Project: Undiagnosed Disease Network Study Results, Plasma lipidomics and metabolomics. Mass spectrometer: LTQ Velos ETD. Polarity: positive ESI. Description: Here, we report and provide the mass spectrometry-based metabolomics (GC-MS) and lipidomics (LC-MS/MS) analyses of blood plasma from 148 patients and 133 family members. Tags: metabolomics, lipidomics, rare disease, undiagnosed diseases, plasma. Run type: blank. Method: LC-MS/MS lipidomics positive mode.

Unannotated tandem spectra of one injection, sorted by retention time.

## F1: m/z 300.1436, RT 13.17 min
-----
106.123 / 154;
172.131 / 66;
198.995 / 119;
200.112 / 410;
202.189 / 77;
213.908 / 96;
214.841 / 250;
225.094 / 147;
240.083 / 205;
242.912 / 185;
255.310 / 344;
256.240 / 288;
256.952 / 110;
258.062 / 82;
272.809 / 124;
282.164 / 1000;
283.302 / 568
-----

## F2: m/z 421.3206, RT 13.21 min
-----
85.050 / 395;
86.045 / 175;
127.044 / 1000;
128.115 / 673;
129.144 / 141;
149.031 / 86;
150.002 / 120;
151.054 / 89;
275.096 / 326;
276.127 / 831;
277.188 / 907;
293.141 / 59;
294.120 / 427;
295.125 / 539;
337.001 / 49;
338.974 / 45;
362.897 / 49;
403.274 / 55
-----

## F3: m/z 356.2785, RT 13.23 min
-----
81.040 / 180;
123.010 / 1000;
124.094 / 68;
140.096 / 915;
151.874 / 59;
154.068 / 122;
199.216 / 122;
268.110 / 106;
282.151 / 121;
287.063 / 107;
295.678 / 121;
296.755 / 128;
299.064 / 89;
300.233 / 124;
302.265 / 52;
325.268 / 80;
338.324 / 109;
339.371 / 197
-----

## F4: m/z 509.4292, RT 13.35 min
-----
123.048 / 49;
154.141 / 315;
356.252 / 1000;
357.188 / 55;
478.434 / 297;
491.577 / 37;
492.528 / 33
-----

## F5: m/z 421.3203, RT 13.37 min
-----
72.100 / 54;
85.091 / 433;
86.034 / 155;
127.052 / 1000;
128.058 / 875;
129.115 / 148;
148.915 / 214;
149.962 / 197;
151.006 / 112;
274.262 / 52;
275.251 / 477;
276.200 / 924;
277.173 / 896;
293.227 / 111;
294.201 / 394;
295.191 / 532;
361.016 / 32;
403.377 / 47
-----

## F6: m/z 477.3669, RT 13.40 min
-----
123.008 / 114;
200.922 / 98;
227.186 / 230;
291.863 / 169;
322.713 / 144;
335.206 / 136;
338.156 / 107;
339.269 / 132;
340.684 / 193;
341.805 / 89;
375.399 / 128;
401.017 / 302;
414.795 / 180;
417.162 / 164;
419.340 / 121;
441.377 / 283;
459.348 / 777;
460.270 / 1000
-----

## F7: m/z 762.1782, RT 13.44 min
-----
91.865 / 57;
133.025 / 45;
147.066 / 291;
149.045 / 477;
184.073 / 59;
221.084 / 337;
239.095 / 82;
274.191 / 47;
281.051 / 93;
294.011 / 37;
306.381 / 36;
400.984 / 244;
460.950 / 302;
502.957 / 50;
511.029 / 40;
533.737 / 39;
534.970 / 1000;
621.943 / 44
-----

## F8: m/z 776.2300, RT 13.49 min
-----
147.065 / 47;
149.045 / 123;
207.031 / 37;
221.084 / 44;
223.063 / 234;
225.043 / 68;
266.998 / 175;
281.051 / 380;
285.009 / 216;
299.061 / 180;
341.017 / 392;
355.069 / 1000;
359.027 / 188;
371.100 / 59;
415.035 / 63;
429.089 / 92
-----

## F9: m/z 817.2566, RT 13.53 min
-----
327.341 / 338;
328.313 / 116;
430.345 / 174;
541.490 / 523;
542.440 / 1000;
556.287 / 144;
557.339 / 303;
558.305 / 337;
669.459 / 238;
670.439 / 322;
680.993 / 237;
688.552 / 193;
697.005 / 148;
734.819 / 137;
743.971 / 318;
798.461 / 384;
799.524 / 779;
800.590 / 716
-----

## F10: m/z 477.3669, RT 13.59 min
-----
144.082 / 92;
164.870 / 115;
169.143 / 69;
247.270 / 159;
337.195 / 668;
338.233 / 278;
340.770 / 94;
354.134 / 61;
356.347 / 81;
357.263 / 177;
365.203 / 167;
391.836 / 143;
392.866 / 445;
414.232 / 101;
419.017 / 283;
437.192 / 64;
459.312 / 387;
460.138 / 1000
-----

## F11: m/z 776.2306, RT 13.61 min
-----
147.065 / 51;
149.045 / 114;
207.032 / 39;
221.084 / 39;
223.063 / 212;
225.042 / 71;
266.999 / 135;
281.051 / 429;
285.009 / 205;
297.081 / 50;
299.061 / 218;
341.017 / 371;
355.069 / 1000;
359.028 / 208;
371.101 / 47;
415.036 / 61;
429.087 / 131
-----

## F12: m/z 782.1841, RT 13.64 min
-----
747.055 / 1000
-----

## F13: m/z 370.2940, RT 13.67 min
-----
95.099 / 58;
98.097 / 194;
123.043 / 1000;
154.090 / 313;
175.222 / 34;
199.112 / 294;
217.094 / 81;
244.307 / 46;
314.259 / 36;
339.359 / 79;
352.196 / 35;
370.289 / 686
-----

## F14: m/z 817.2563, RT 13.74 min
-----
327.290 / 134;
328.181 / 240;
328.803 / 52;
541.332 / 261;
542.412 / 422;
558.210 / 256;
560.461 / 78;
670.383 / 223;
688.529 / 91;
697.566 / 83;
702.056 / 70;
717.986 / 62;
732.225 / 194;
735.231 / 60;
757.413 / 62;
798.765 / 113;
800.258 / 1000;
800.894 / 94
-----

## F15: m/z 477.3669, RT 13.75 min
-----
177.030 / 74;
200.078 / 69;
222.906 / 65;
285.150 / 64;
301.183 / 94;
314.102 / 102;
331.197 / 65;
337.209 / 534;
338.239 / 135;
343.209 / 148;
351.047 / 86;
391.707 / 301;
416.954 / 473;
418.974 / 93;
433.132 / 78;
448.239 / 61;
459.335 / 281;
460.265 / 1000
-----

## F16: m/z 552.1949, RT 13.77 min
-----
206.999 / 36;
211.938 / 37;
221.084 / 131;
223.063 / 451;
225.042 / 74;
239.096 / 39;
267.000 / 111;
281.051 / 314;
285.010 / 164;
299.061 / 165;
341.016 / 130;
355.069 / 1000;
359.027 / 51;
371.105 / 80;
429.091 / 81;
429.321 / 40;
436.956 / 39;
478.353 / 36
-----

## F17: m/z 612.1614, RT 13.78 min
-----
147.065 / 119;
149.045 / 247;
207.032 / 65;
221.084 / 48;
223.063 / 545;
225.043 / 104;
266.999 / 63;
281.051 / 790;
285.009 / 62;
297.082 / 94;
299.061 / 396;
341.018 / 47;
355.069 / 1000;
400.984 / 113;
475.003 / 93
-----

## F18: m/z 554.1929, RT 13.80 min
-----
223.064 / 309;
225.057 / 211;
271.221 / 144;
281.049 / 300;
283.043 / 239;
328.700 / 172;
341.018 / 204;
355.071 / 595;
356.073 / 360;
357.067 / 1000;
358.190 / 139;
482.307 / 151;
488.247 / 158
-----

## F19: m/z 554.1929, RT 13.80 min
-----
221.070 / 54;
223.162 / 50;
357.185 / 71;
371.088 / 385;
372.157 / 333;
373.114 / 1000;
445.129 / 76;
446.225 / 139;
447.109 / 593;
537.337 / 30
-----

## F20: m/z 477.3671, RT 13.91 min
-----
123.036 / 100;
155.092 / 108;
224.924 / 178;
285.297 / 133;
309.321 / 114;
337.102 / 1000;
340.946 / 324;
349.171 / 134;
410.732 / 86;
417.165 / 196;
419.175 / 431;
419.837 / 103;
421.387 / 186;
433.116 / 218;
442.149 / 367;
459.048 / 437;
460.174 / 740;
469.033 / 305
-----

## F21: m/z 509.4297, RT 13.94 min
-----
122.965 / 34;
154.073 / 281;
356.285 / 1000;
357.313 / 40;
478.390 / 262;
491.414 / 44
-----

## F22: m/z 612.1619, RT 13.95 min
-----
147.066 / 496;
149.045 / 1000;
207.032 / 83;
221.084 / 140;
223.064 / 666;
225.042 / 151;
266.998 / 65;
281.051 / 841;
285.010 / 59;
297.083 / 54;
299.061 / 370;
341.017 / 173;
355.069 / 973;
359.029 / 81;
400.984 / 417;
418.995 / 67;
458.973 / 104;
475.003 / 367
-----

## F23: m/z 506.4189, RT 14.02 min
-----
268.197 / 31;
283.957 / 33;
391.142 / 34;
417.819 / 34;
419.223 / 1000;
420.848 / 103;
447.274 / 73;
448.001 / 37;
449.052 / 79;
470.402 / 47;
488.334 / 144;
489.454 / 35;
490.391 / 34;
497.784 / 42;
506.412 / 110
-----

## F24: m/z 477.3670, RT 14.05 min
-----
123.134 / 155;
128.921 / 138;
196.874 / 122;
327.326 / 118;
337.239 / 563;
341.000 / 128;
342.043 / 150;
359.104 / 195;
390.686 / 92;
391.907 / 96;
393.004 / 156;
399.230 / 96;
414.182 / 81;
419.221 / 267;
440.893 / 86;
459.373 / 163;
460.389 / 610;
477.370 / 1000
-----

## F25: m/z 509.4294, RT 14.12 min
-----
154.088 / 230;
356.297 / 1000;
357.347 / 35;
478.384 / 233;
509.427 / 998
-----

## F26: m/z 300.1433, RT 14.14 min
-----
105.998 / 111;
109.144 / 116;
128.048 / 86;
160.068 / 200;
165.122 / 107;
181.199 / 174;
188.105 / 86;
199.211 / 108;
203.101 / 84;
215.040 / 231;
226.268 / 94;
240.156 / 330;
241.233 / 320;
241.945 / 141;
254.269 / 197;
282.090 / 571;
283.160 / 406;
300.143 / 1000
-----

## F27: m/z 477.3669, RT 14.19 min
-----
154.136 / 279;
240.111 / 129;
321.351 / 124;
337.122 / 1000;
338.203 / 449;
341.042 / 119;
343.356 / 148;
357.127 / 167;
361.123 / 103;
391.868 / 463;
392.901 / 307;
403.274 / 101;
417.138 / 417;
418.150 / 150;
419.272 / 106;
435.306 / 277;
459.149 / 800;
460.284 / 804
-----

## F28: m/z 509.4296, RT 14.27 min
-----
123.127 / 32;
154.040 / 269;
356.198 / 1000;
357.186 / 31;
478.317 / 347
-----

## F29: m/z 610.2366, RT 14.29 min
-----
281.172 / 52;
354.263 / 35;
355.104 / 289;
371.091 / 58;
441.348 / 39;
492.480 / 46;
503.209 / 52;
506.318 / 34;
518.329 / 41;
519.161 / 1000;
524.959 / 57;
525.879 / 42;
547.587 / 44;
550.200 / 109;
552.212 / 37;
591.896 / 102;
592.781 / 79;
593.490 / 58
-----

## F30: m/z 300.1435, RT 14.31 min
-----
107.942 / 83;
123.070 / 230;
145.026 / 165;
170.107 / 67;
195.116 / 65;
197.924 / 159;
198.921 / 312;
213.986 / 180;
215.037 / 104;
226.212 / 207;
230.190 / 130;
240.064 / 261;
242.099 / 119;
245.260 / 167;
254.187 / 177;
276.963 / 112;
282.344 / 618;
283.278 / 1000
-----

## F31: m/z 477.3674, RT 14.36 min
-----
197.113 / 122;
309.312 / 98;
337.220 / 320;
340.890 / 76;
357.106 / 102;
358.961 / 113;
370.444 / 82;
381.257 / 72;
392.815 / 159;
394.882 / 131;
409.057 / 128;
414.047 / 75;
416.951 / 383;
419.696 / 141;
432.517 / 99;
450.098 / 73;
459.122 / 523;
460.263 / 1000
-----

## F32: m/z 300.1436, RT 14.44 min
-----
137.153 / 80;
139.992 / 62;
199.099 / 121;
215.122 / 194;
216.066 / 60;
217.000 / 67;
230.217 / 130;
240.233 / 297;
241.245 / 69;
243.208 / 208;
259.209 / 131;
269.961 / 160;
282.332 / 270;
283.202 / 1000
-----

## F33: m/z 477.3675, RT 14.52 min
-----
225.105 / 53;
329.201 / 86;
336.379 / 135;
337.197 / 310;
357.040 / 135;
392.031 / 121;
392.888 / 137;
395.866 / 52;
417.250 / 145;
418.018 / 78;
419.048 / 149;
419.963 / 118;
427.264 / 108;
450.353 / 51;
458.553 / 93;
459.397 / 497;
460.280 / 1000;
468.952 / 120
-----

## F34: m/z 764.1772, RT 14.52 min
-----
111.903 / 293;
149.045 / 611;
211.139 / 333;
232.910 / 305;
319.395 / 309;
436.331 / 307;
536.969 / 1000;
567.359 / 312;
637.043 / 396;
643.375 / 273
-----

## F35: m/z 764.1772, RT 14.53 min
-----
624.996 / 68;
655.043 / 50;
656.306 / 61;
657.032 / 280;
698.913 / 56;
713.027 / 72;
728.271 / 44;
729.027 / 276;
731.131 / 62;
744.642 / 32;
746.268 / 345;
747.051 / 1000
-----

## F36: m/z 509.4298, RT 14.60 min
-----
154.045 / 323;
356.201 / 1000;
478.313 / 329
-----

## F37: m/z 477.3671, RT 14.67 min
-----
185.178 / 69;
310.324 / 237;
337.243 / 317;
340.885 / 73;
355.893 / 70;
357.115 / 277;
363.234 / 113;
392.799 / 136;
401.915 / 89;
417.375 / 237;
419.128 / 64;
419.839 / 150;
432.934 / 159;
441.138 / 80;
458.118 / 84;
459.339 / 757;
460.315 / 1000;
468.657 / 113
-----

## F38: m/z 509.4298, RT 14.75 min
-----
122.970 / 37;
154.007 / 294;
356.187 / 1000;
357.240 / 49;
478.284 / 293
-----

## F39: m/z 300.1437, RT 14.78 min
-----
72.081 / 71;
106.047 / 280;
108.041 / 105;
132.033 / 151;
143.092 / 191;
156.911 / 101;
159.171 / 73;
160.002 / 194;
163.048 / 58;
180.991 / 91;
200.053 / 439;
218.093 / 53;
240.078 / 83;
242.012 / 359;
243.008 / 60;
282.347 / 1000;
283.294 / 839;
283.981 / 40
-----

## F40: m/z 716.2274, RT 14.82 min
-----
147.066 / 42;
149.045 / 96;
207.032 / 34;
221.084 / 50;
223.064 / 145;
225.043 / 66;
237.079 / 623;
266.999 / 168;
281.051 / 273;
285.009 / 171;
299.062 / 137;
341.017 / 497;
355.069 / 1000;
359.028 / 225;
371.101 / 63;
429.088 / 152
-----

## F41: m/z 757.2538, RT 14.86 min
-----
301.158 / 385;
415.269 / 316;
430.201 / 431;
621.054 / 706;
621.934 / 363;
659.566 / 396;
672.027 / 280;
672.668 / 583;
675.051 / 267;
695.591 / 263;
697.085 / 715;
698.719 / 360;
699.634 / 291;
700.355 / 482;
714.081 / 255;
738.942 / 1000;
739.665 / 291;
748.467 / 294
-----

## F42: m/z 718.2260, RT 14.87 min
-----
149.044 / 157;
223.064 / 141;
237.079 / 976;
238.081 / 202;
239.075 / 285;
281.050 / 262;
285.008 / 237;
299.062 / 188;
341.017 / 575;
342.019 / 232;
343.015 / 391;
355.069 / 848;
356.070 / 457;
357.067 / 1000;
359.028 / 209;
360.030 / 151;
361.027 / 254;
431.086 / 183
-----

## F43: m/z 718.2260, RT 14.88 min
-----
297.254 / 62;
355.064 / 177;
356.062 / 89;
357.053 / 143;
371.078 / 141;
372.142 / 175;
373.212 / 160;
429.040 / 525;
430.039 / 411;
431.044 / 864;
445.073 / 177;
446.092 / 135;
447.116 / 406;
653.050 / 93;
667.822 / 134;
669.033 / 1000;
682.216 / 63;
683.134 / 530
-----

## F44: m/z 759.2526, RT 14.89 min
-----
282.306 / 780;
299.156 / 236;
499.342 / 268;
622.848 / 301;
626.024 / 712;
641.586 / 448;
647.569 / 414;
673.802 / 215;
674.660 / 962;
699.347 / 1000;
701.071 / 515;
701.831 / 242;
715.497 / 364;
723.344 / 305;
736.082 / 696;
737.252 / 784;
741.409 / 272;
742.573 / 565
-----

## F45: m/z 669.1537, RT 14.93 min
-----
112.988 / 148;
128.123 / 150;
147.066 / 444;
149.044 / 799;
221.084 / 1000;
239.095 / 252;
262.910 / 184;
273.867 / 152;
311.979 / 167;
341.016 / 364;
355.066 / 352;
380.293 / 155;
400.982 / 466;
417.805 / 152;
475.006 / 285;
549.218 / 154;
551.780 / 173;
641.900 / 153
-----

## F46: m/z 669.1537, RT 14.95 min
-----
475.110 / 33;
548.985 / 49;
562.523 / 48;
563.125 / 231;
578.891 / 252;
637.028 / 117;
650.055 / 69;
651.038 / 1000;
652.060 / 116
-----

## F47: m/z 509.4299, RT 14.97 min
-----
154.064 / 230;
356.246 / 1000;
478.431 / 241;
491.296 / 36
-----

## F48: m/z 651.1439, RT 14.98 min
-----
147.065 / 312;
149.045 / 578;
167.055 / 41;
207.031 / 136;
221.084 / 1000;
225.042 / 203;
239.095 / 216;
266.999 / 86;
281.050 / 238;
285.009 / 138;
299.061 / 105;
341.017 / 323;
355.069 / 240;
359.027 / 155;
400.984 / 602;
418.994 / 102;
475.003 / 283
-----

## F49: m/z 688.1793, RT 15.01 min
-----
456.070 / 68;
469.334 / 84;
503.315 / 532;
507.454 / 82;
508.591 / 108;
510.569 / 192;
568.063 / 67;
603.150 / 264;
620.773 / 70;
628.460 / 92;
630.017 / 184;
652.366 / 210;
657.402 / 101;
659.391 / 86;
669.498 / 221;
670.574 / 518;
671.495 / 1000;
679.410 / 117
-----

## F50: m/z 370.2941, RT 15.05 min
-----
81.097 / 111;
95.041 / 37;
98.074 / 80;
123.012 / 1000;
149.149 / 36;
154.061 / 405;
161.181 / 34;
199.054 / 283;
201.192 / 41;
217.098 / 75;
285.028 / 45;
339.244 / 58
-----

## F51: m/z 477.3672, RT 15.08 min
-----
123.060 / 165;
133.014 / 76;
189.176 / 73;
225.093 / 64;
247.144 / 104;
310.313 / 249;
337.184 / 123;
341.141 / 165;
355.209 / 66;
357.145 / 112;
391.785 / 92;
392.822 / 114;
416.907 / 214;
417.975 / 146;
419.154 / 271;
435.105 / 71;
459.341 / 228;
460.244 / 1000
-----

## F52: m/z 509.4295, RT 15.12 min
-----
154.130 / 251;
356.265 / 1000;
357.298 / 47;
478.363 / 309
-----

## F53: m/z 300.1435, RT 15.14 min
-----
95.047 / 131;
99.031 / 136;
107.961 / 109;
116.980 / 234;
132.139 / 115;
157.179 / 275;
164.985 / 96;
169.987 / 89;
199.218 / 197;
200.223 / 618;
214.964 / 139;
216.252 / 144;
240.113 / 182;
242.262 / 131;
256.966 / 230;
272.166 / 89;
282.307 / 1000;
283.308 / 665
-----

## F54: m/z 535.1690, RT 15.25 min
-----
112.932 / 85;
193.143 / 116;
251.264 / 88;
296.235 / 112;
409.172 / 200;
448.426 / 118;
449.977 / 128;
450.746 / 141;
453.175 / 126;
456.313 / 101;
474.890 / 268;
476.102 / 401;
477.122 / 402;
490.894 / 91;
516.587 / 514;
517.271 / 1000;
518.235 / 658;
526.877 / 393
-----

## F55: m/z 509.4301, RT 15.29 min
-----
154.061 / 268;
356.239 / 1000;
357.298 / 50;
478.339 / 272
-----

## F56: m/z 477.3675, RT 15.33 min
-----
220.959 / 70;
337.281 / 199;
340.972 / 146;
358.845 / 71;
361.124 / 90;
373.694 / 80;
391.921 / 166;
392.870 / 109;
417.094 / 116;
418.194 / 241;
419.151 / 209;
432.678 / 80;
443.168 / 79;
458.672 / 67;
459.492 / 387;
460.333 / 1000;
461.381 / 83;
468.870 / 113
-----

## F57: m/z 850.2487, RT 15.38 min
-----
144.072 / 57;
149.044 / 70;
178.199 / 56;
221.085 / 66;
223.062 / 119;
266.998 / 173;
281.050 / 376;
285.010 / 196;
299.062 / 194;
308.133 / 56;
341.017 / 377;
355.070 / 1000;
359.029 / 200;
371.101 / 64;
505.088 / 57;
538.636 / 61;
568.402 / 57;
636.740 / 56
-----

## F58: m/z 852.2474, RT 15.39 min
-----
266.919 / 86;
281.031 / 88;
355.016 / 564;
356.085 / 316;
357.021 / 468;
371.099 / 180;
372.063 / 76;
373.055 / 119;
430.194 / 79;
431.099 / 154;
445.093 / 113;
446.085 / 82;
447.165 / 143;
505.053 / 180;
521.149 / 99;
579.106 / 86;
816.472 / 337;
817.134 / 1000
-----

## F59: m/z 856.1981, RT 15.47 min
-----
855.179 / 996;
856.070 / 1000
-----

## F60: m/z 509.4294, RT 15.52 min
-----
154.084 / 250;
356.266 / 1000;
357.315 / 31;
478.340 / 363;
491.261 / 30;
492.477 / 35
-----

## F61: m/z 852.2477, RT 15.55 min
-----
280.991 / 162;
282.977 / 105;
354.969 / 860;
355.936 / 418;
356.968 / 520;
371.072 / 154;
372.053 / 145;
373.118 / 326;
429.069 / 148;
430.127 / 85;
431.086 / 133;
445.024 / 180;
446.044 / 105;
447.184 / 234;
505.018 / 172;
579.068 / 125;
816.589 / 900;
817.214 / 1000
-----

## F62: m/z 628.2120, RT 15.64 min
-----
281.011 / 153;
282.052 / 51;
282.982 / 180;
297.197 / 62;
298.248 / 56;
299.074 / 122;
315.091 / 44;
385.321 / 92;
429.089 / 88;
431.071 / 151;
444.250 / 55;
445.040 / 89;
446.164 / 113;
447.049 / 239;
519.083 / 167;
520.118 / 165;
521.046 / 1000;
611.027 / 129
-----

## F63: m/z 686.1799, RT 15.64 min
-----
207.032 / 64;
223.063 / 503;
225.043 / 109;
266.999 / 116;
281.051 / 478;
285.009 / 134;
297.082 / 56;
299.061 / 213;
341.017 / 156;
355.069 / 1000;
359.028 / 77;
371.101 / 51;
429.088 / 160
-----

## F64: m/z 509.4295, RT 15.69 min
-----
123.091 / 34;
154.019 / 231;
356.241 / 1000;
357.193 / 44;
478.342 / 318
-----

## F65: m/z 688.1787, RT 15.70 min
-----
223.063 / 663;
224.064 / 163;
225.058 / 240;
266.999 / 121;
281.051 / 569;
282.051 / 211;
283.048 / 320;
285.009 / 148;
299.060 / 244;
300.062 / 112;
301.059 / 163;
341.017 / 120;
343.015 / 152;
355.069 / 882;
356.070 / 437;
357.067 / 1000;
429.088 / 114;
431.087 / 185
-----

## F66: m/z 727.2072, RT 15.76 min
-----
551.354 / 372;
591.080 / 470;
604.863 / 347;
608.821 / 437;
610.782 / 416;
626.254 / 287;
627.663 / 265;
641.874 / 774;
642.923 / 441;
656.397 / 292;
666.968 / 1000;
668.028 / 348;
668.984 / 728;
669.668 / 515;
687.100 / 224;
690.244 / 258;
709.286 / 655;
710.451 / 343
-----

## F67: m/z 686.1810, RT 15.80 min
-----
207.032 / 97;
223.064 / 593;
225.043 / 139;
266.999 / 113;
281.051 / 593;
285.009 / 129;
297.082 / 72;
299.061 / 285;
341.017 / 146;
355.069 / 1000;
359.028 / 72;
371.100 / 56;
429.089 / 182
-----

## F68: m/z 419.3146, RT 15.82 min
-----
71.070 / 93;
85.059 / 257;
127.028 / 674;
148.954 / 442;
167.104 / 31;
273.820 / 37;
275.103 / 1000;
293.160 / 335
-----

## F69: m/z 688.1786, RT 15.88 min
-----
207.033 / 107;
223.064 / 813;
224.064 / 199;
225.057 / 281;
267.000 / 144;
281.051 / 667;
282.051 / 245;
283.048 / 387;
285.009 / 131;
287.007 / 99;
299.061 / 318;
301.058 / 204;
341.016 / 125;
343.016 / 158;
355.069 / 831;
356.070 / 465;
357.067 / 1000;
431.086 / 156
-----

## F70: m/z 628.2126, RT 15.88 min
-----
223.064 / 371;
224.064 / 95;
225.059 / 163;
244.155 / 88;
266.998 / 138;
268.996 / 113;
281.051 / 296;
282.051 / 130;
283.048 / 222;
285.009 / 114;
299.061 / 125;
301.059 / 116;
341.018 / 104;
343.016 / 225;
355.069 / 609;
356.070 / 361;
357.067 / 1000;
359.027 / 88
-----

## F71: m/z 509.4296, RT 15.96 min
-----
122.992 / 41;
154.045 / 276;
356.211 / 1000;
357.203 / 67;
478.265 / 244;
491.320 / 39
-----

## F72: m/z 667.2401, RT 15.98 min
-----
95.076 / 702;
285.207 / 760;
336.316 / 955;
414.122 / 1000;
473.846 / 934
-----

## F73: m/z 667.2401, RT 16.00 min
-----
307.285 / 196;
427.104 / 240;
429.697 / 186;
494.009 / 210;
530.800 / 197;
548.878 / 202;
549.936 / 196;
550.951 / 406;
581.923 / 462;
583.312 / 204;
585.128 / 417;
606.584 / 333;
609.047 / 551;
629.403 / 166;
631.435 / 347;
632.515 / 433;
649.651 / 1000;
650.421 / 415
-----

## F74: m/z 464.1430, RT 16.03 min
-----
147.066 / 89;
149.045 / 140;
150.042 / 34;
151.041 / 41;
341.016 / 175;
342.014 / 147;
343.015 / 1000;
359.028 / 73;
360.028 / 96;
361.026 / 485;
431.086 / 255
-----
